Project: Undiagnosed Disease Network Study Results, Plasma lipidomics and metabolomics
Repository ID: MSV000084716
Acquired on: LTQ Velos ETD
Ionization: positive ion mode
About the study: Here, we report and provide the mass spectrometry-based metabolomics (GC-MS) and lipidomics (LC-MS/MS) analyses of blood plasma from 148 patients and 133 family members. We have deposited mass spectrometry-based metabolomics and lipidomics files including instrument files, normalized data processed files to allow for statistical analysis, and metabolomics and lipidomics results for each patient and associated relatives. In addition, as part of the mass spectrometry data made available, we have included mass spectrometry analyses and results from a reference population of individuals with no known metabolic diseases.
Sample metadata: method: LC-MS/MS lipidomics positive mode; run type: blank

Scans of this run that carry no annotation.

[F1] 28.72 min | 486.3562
x:102.1281, RelativeIntensity:46
x:106.0501, RelativeIntensity:80
x:148.9845, RelativeIntensity:56
x:158.1689, RelativeIntensity:53
x:184.8503, RelativeIntensity:49
x:203.9625, RelativeIntensity:50
x:205.1737, RelativeIntensity:44
x:255.2334, RelativeIntensity:84
x:267.1287, RelativeIntensity:50
x:283.2638, RelativeIntensity:100
x:299.1225, RelativeIntensity:64
x:392.9815, RelativeIntensity:43
x:393.0102, RelativeIntensity:45

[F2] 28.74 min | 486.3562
x:283.2533, RelativeIntensity:5
x:398.2624, RelativeIntensity:6
x:399.3030, RelativeIntensity:100
x:401.2178, RelativeIntensity:11
x:425.6894, RelativeIntensity:4
x:426.3920, RelativeIntensity:11
x:427.4910, RelativeIntensity:4
x:428.3465, RelativeIntensity:12
x:441.4014, RelativeIntensity:4
x:442.2828, RelativeIntensity:5
x:450.3817, RelativeIntensity:6
x:451.4456, RelativeIntensity:11
x:468.2681, RelativeIntensity:58
x:469.2789, RelativeIntensity:52

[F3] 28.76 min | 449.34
x:141.1342, RelativeIntensity:11
x:142.1777, RelativeIntensity:13
x:239.1996, RelativeIntensity:9
x:290.2655, RelativeIntensity:10
x:291.1701, RelativeIntensity:16
x:335.1439, RelativeIntensity:30
x:361.3668, RelativeIntensity:13
x:387.3196, RelativeIntensity:9
x:389.1851, RelativeIntensity:33
x:391.3026, RelativeIntensity:17
x:405.2576, RelativeIntensity:14
x:413.3880, RelativeIntensity:10
x:431.3542, RelativeIntensity:100
x:432.2010, RelativeIntensity:22

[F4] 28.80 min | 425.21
x:267.1558, RelativeIntensity:7
x:281.1752, RelativeIntensity:10
x:295.1965, RelativeIntensity:15
x:337.2143, RelativeIntensity:13
x:351.2512, RelativeIntensity:9
x:363.2443, RelativeIntensity:7
x:365.1965, RelativeIntensity:100
x:367.2376, RelativeIntensity:17
x:379.2819, RelativeIntensity:10
x:383.4288, RelativeIntensity:7
x:389.2349, RelativeIntensity:12
x:406.4922, RelativeIntensity:14
x:407.3264, RelativeIntensity:73
x:408.3651, RelativeIntensity:27

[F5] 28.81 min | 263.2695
x:132.1385, RelativeIntensity:100

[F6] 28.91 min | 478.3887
x:393.2400, RelativeIntensity:12
x:415.3349, RelativeIntensity:11
x:417.4136, RelativeIntensity:11
x:418.3138, RelativeIntensity:32
x:419.2350, RelativeIntensity:25
x:420.2528, RelativeIntensity:14
x:421.1881, RelativeIntensity:13
x:435.3509, RelativeIntensity:10
x:442.3242, RelativeIntensity:13
x:443.2614, RelativeIntensity:22
x:459.5486, RelativeIntensity:15
x:460.3895, RelativeIntensity:79
x:461.3108, RelativeIntensity:100
x:469.6935, RelativeIntensity:11

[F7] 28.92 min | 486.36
x:111.0495, RelativeIntensity:44
x:111.8565, RelativeIntensity:40
x:129.0268, RelativeIntensity:52
x:183.0603, RelativeIntensity:59
x:255.2337, RelativeIntensity:75
x:283.2644, RelativeIntensity:100
x:288.2995, RelativeIntensity:53
x:311.2945, RelativeIntensity:75
x:343.1262, RelativeIntensity:47
x:378.3139, RelativeIntensity:46
x:426.2963, RelativeIntensity:60
x:458.8646, RelativeIntensity:48

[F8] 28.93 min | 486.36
x:255.2950, RelativeIntensity:3
x:283.2789, RelativeIntensity:4
x:397.8785, RelativeIntensity:5
x:399.2019, RelativeIntensity:100
x:400.1042, RelativeIntensity:3
x:401.2229, RelativeIntensity:10
x:426.1277, RelativeIntensity:11
x:428.1936, RelativeIntensity:11
x:442.2189, RelativeIntensity:5
x:450.3109, RelativeIntensity:5
x:451.2950, RelativeIntensity:10
x:468.3938, RelativeIntensity:57
x:469.3961, RelativeIntensity:49
x:477.5489, RelativeIntensity:9

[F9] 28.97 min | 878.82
x:255.2325, RelativeIntensity:19
x:283.2638, RelativeIntensity:100
x:284.2672, RelativeIntensity:4
x:311.2950, RelativeIntensity:20
x:549.4887, RelativeIntensity:2
x:577.5200, RelativeIntensity:7
x:579.5351, RelativeIntensity:7
x:605.5514, RelativeIntensity:9
x:607.5670, RelativeIntensity:6
x:878.8196, RelativeIntensity:30

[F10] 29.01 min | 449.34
x:141.0938, RelativeIntensity:11
x:239.2112, RelativeIntensity:11
x:290.2849, RelativeIntensity:12
x:291.2516, RelativeIntensity:17
x:335.2151, RelativeIntensity:22
x:349.3429, RelativeIntensity:9
x:361.3619, RelativeIntensity:10
x:369.3981, RelativeIntensity:10
x:389.2816, RelativeIntensity:32
x:391.2711, RelativeIntensity:18
x:405.3218, RelativeIntensity:14
x:413.4860, RelativeIntensity:13
x:431.3699, RelativeIntensity:100
x:432.3216, RelativeIntensity:23

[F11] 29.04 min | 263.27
x:104.9921, RelativeIntensity:3
x:132.1385, RelativeIntensity:100

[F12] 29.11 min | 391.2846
x:113.0974, RelativeIntensity:36
x:114.1289, RelativeIntensity:18
x:148.9922, RelativeIntensity:100
x:150.0119, RelativeIntensity:48
x:167.1495, RelativeIntensity:23
x:168.0431, RelativeIntensity:13
x:261.1161, RelativeIntensity:13
x:262.2245, RelativeIntensity:17
x:279.1776, RelativeIntensity:44
x:280.1659, RelativeIntensity:97
x:332.3734, RelativeIntensity:11
x:373.3826, RelativeIntensity:7
x:374.3326, RelativeIntensity:38
x:375.2319, RelativeIntensity:23

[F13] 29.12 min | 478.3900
x:348.2343, RelativeIntensity:8
x:377.1507, RelativeIntensity:8
x:391.2248, RelativeIntensity:12
x:393.1415, RelativeIntensity:11
x:415.3602, RelativeIntensity:9
x:418.2497, RelativeIntensity:31
x:419.1819, RelativeIntensity:17
x:420.1538, RelativeIntensity:20
x:421.2578, RelativeIntensity:13
x:435.3346, RelativeIntensity:10
x:443.2163, RelativeIntensity:17
x:459.4376, RelativeIntensity:18
x:460.3201, RelativeIntensity:75
x:461.2648, RelativeIntensity:100

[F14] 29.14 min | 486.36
x:104.1237, RelativeIntensity:38
x:119.1122, RelativeIntensity:28
x:180.0829, RelativeIntensity:33
x:239.1203, RelativeIntensity:38
x:255.1173, RelativeIntensity:33
x:265.1420, RelativeIntensity:61
x:283.2650, RelativeIntensity:100
x:302.6769, RelativeIntensity:32
x:311.2949, RelativeIntensity:68
x:329.1678, RelativeIntensity:38
x:367.3576, RelativeIntensity:63
x:415.3434, RelativeIntensity:34
x:419.4726, RelativeIntensity:37

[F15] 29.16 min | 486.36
x:398.3613, RelativeIntensity:9
x:399.3210, RelativeIntensity:100
x:401.2310, RelativeIntensity:9
x:404.1863, RelativeIntensity:5
x:426.0767, RelativeIntensity:21
x:427.1455, RelativeIntensity:6
x:428.2630, RelativeIntensity:11
x:442.2939, RelativeIntensity:8
x:450.3405, RelativeIntensity:5
x:451.2704, RelativeIntensity:12
x:467.5656, RelativeIntensity:13
x:468.3945, RelativeIntensity:51
x:469.2823, RelativeIntensity:61
x:477.3149, RelativeIntensity:5

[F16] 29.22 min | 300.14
x:199.1532, RelativeIntensity:51
x:200.1858, RelativeIntensity:39
x:240.1396, RelativeIntensity:23
x:241.1985, RelativeIntensity:6
x:254.2991, RelativeIntensity:10
x:255.2433, RelativeIntensity:4
x:256.1714, RelativeIntensity:10
x:257.2156, RelativeIntensity:5
x:265.2464, RelativeIntensity:4
x:281.2725, RelativeIntensity:12
x:282.2303, RelativeIntensity:100
x:283.1842, RelativeIntensity:69

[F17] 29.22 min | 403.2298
x:283.2637, RelativeIntensity:100
x:284.2670, RelativeIntensity:15
x:384.2288, RelativeIntensity:6
x:385.2318, RelativeIntensity:2

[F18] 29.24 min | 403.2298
x:283.3237, RelativeIntensity:100
x:284.3064, RelativeIntensity:31
x:329.1479, RelativeIntensity:20
x:343.2266, RelativeIntensity:3
x:367.4129, RelativeIntensity:2
x:384.3255, RelativeIntensity:5
x:385.3063, RelativeIntensity:16
x:386.3664, RelativeIntensity:4

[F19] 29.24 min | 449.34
x:95.0852, RelativeIntensity:36
x:115.0752, RelativeIntensity:39
x:133.0860, RelativeIntensity:42
x:221.0554, RelativeIntensity:99
x:335.1244, RelativeIntensity:100
x:335.1706, RelativeIntensity:21
x:337.2358, RelativeIntensity:26
x:361.1978, RelativeIntensity:25
x:361.2831, RelativeIntensity:29
x:386.0700, RelativeIntensity:20
x:387.3198, RelativeIntensity:40
x:389.2012, RelativeIntensity:26
x:431.2756, RelativeIntensity:40
x:431.3170, RelativeIntensity:34

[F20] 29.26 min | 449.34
x:141.1413, RelativeIntensity:10
x:239.1651, RelativeIntensity:11
x:290.2390, RelativeIntensity:14
x:291.1677, RelativeIntensity:16
x:335.2219, RelativeIntensity:30
x:361.2341, RelativeIntensity:12
x:369.3077, RelativeIntensity:9
x:389.2005, RelativeIntensity:32
x:391.3215, RelativeIntensity:19
x:403.2269, RelativeIntensity:11
x:405.2780, RelativeIntensity:9
x:413.4628, RelativeIntensity:13
x:431.3504, RelativeIntensity:100
x:432.3168, RelativeIntensity:17

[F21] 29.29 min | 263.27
x:104.9922, RelativeIntensity:3
x:132.1385, RelativeIntensity:100

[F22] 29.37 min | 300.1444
x:199.1027, RelativeIntensity:34
x:200.1193, RelativeIntensity:32
x:225.2249, RelativeIntensity:8
x:240.1514, RelativeIntensity:19
x:241.2151, RelativeIntensity:8
x:243.1812, RelativeIntensity:9
x:244.2810, RelativeIntensity:5
x:254.1819, RelativeIntensity:9
x:258.1769, RelativeIntensity:10
x:264.1606, RelativeIntensity:8
x:265.0843, RelativeIntensity:10
x:281.2411, RelativeIntensity:5
x:282.2093, RelativeIntensity:100
x:283.1815, RelativeIntensity:82

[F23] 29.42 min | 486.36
x:96.0277, RelativeIntensity:75
x:147.0983, RelativeIntensity:93
x:151.0541, RelativeIntensity:65
x:214.2736, RelativeIntensity:80
x:270.8946, RelativeIntensity:72
x:281.1383, RelativeIntensity:67
x:283.2607, RelativeIntensity:100
x:290.2200, RelativeIntensity:84
x:408.1666, RelativeIntensity:86
x:480.4562, RelativeIntensity:83

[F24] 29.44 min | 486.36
x:297.1281, RelativeIntensity:4
x:311.3644, RelativeIntensity:4
x:398.2397, RelativeIntensity:8
x:399.2930, RelativeIntensity:100
x:401.1696, RelativeIntensity:17
x:412.1991, RelativeIntensity:4
x:426.2006, RelativeIntensity:24
x:428.2074, RelativeIntensity:13
x:442.3947, RelativeIntensity:4
x:444.4120, RelativeIntensity:5
x:450.3199, RelativeIntensity:6
x:451.2767, RelativeIntensity:15
x:468.3868, RelativeIntensity:54
x:469.3330, RelativeIntensity:68

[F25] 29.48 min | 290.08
x:106.1069, RelativeIntensity:6
x:169.1121, RelativeIntensity:8
x:185.0486, RelativeIntensity:4
x:201.1664, RelativeIntensity:4
x:227.0209, RelativeIntensity:20
x:228.1962, RelativeIntensity:4
x:229.9812, RelativeIntensity:100
x:231.9550, RelativeIntensity:3
x:244.2127, RelativeIntensity:3
x:248.0142, RelativeIntensity:25
x:255.1474, RelativeIntensity:6
x:271.2367, RelativeIntensity:9
x:273.1242, RelativeIntensity:88

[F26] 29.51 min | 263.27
x:104.9924, RelativeIntensity:3
x:132.1385, RelativeIntensity:100
x:146.1540, RelativeIntensity:2

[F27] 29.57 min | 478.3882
x:391.2211, RelativeIntensity:14
x:393.1883, RelativeIntensity:15
x:417.3358, RelativeIntensity:12
x:418.2263, RelativeIntensity:27
x:419.3176, RelativeIntensity:14
x:420.2343, RelativeIntensity:15
x:421.2283, RelativeIntensity:18
x:434.1782, RelativeIntensity:10
x:435.2867, RelativeIntensity:12
x:442.3258, RelativeIntensity:11
x:443.3086, RelativeIntensity:19
x:459.5091, RelativeIntensity:24
x:460.3806, RelativeIntensity:85
x:461.2853, RelativeIntensity:100

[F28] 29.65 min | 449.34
x:115.0755, RelativeIntensity:22
x:123.0415, RelativeIntensity:23
x:123.0805, RelativeIntensity:19
x:133.0865, RelativeIntensity:27
x:221.0555, RelativeIntensity:95
x:319.7001, RelativeIntensity:17
x:335.1233, RelativeIntensity:100
x:369.2969, RelativeIntensity:31
x:389.1974, RelativeIntensity:21
x:391.3625, RelativeIntensity:18
x:431.1996, RelativeIntensity:17
x:431.2626, RelativeIntensity:18
x:431.3138, RelativeIntensity:29
x:431.3568, RelativeIntensity:19

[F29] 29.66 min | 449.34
x:141.1475, RelativeIntensity:10
x:239.2516, RelativeIntensity:10
x:290.3063, RelativeIntensity:10
x:291.1841, RelativeIntensity:11
x:335.1950, RelativeIntensity:27
x:349.2649, RelativeIntensity:9
x:361.2940, RelativeIntensity:12
x:369.4370, RelativeIntensity:11
x:389.2033, RelativeIntensity:39
x:391.1922, RelativeIntensity:21
x:405.2954, RelativeIntensity:13
x:413.4341, RelativeIntensity:15
x:431.3622, RelativeIntensity:100
x:432.2704, RelativeIntensity:18

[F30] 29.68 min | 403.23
x:283.2638, RelativeIntensity:100
x:284.2672, RelativeIntensity:22
x:384.2289, RelativeIntensity:6
x:385.2328, RelativeIntensity:2
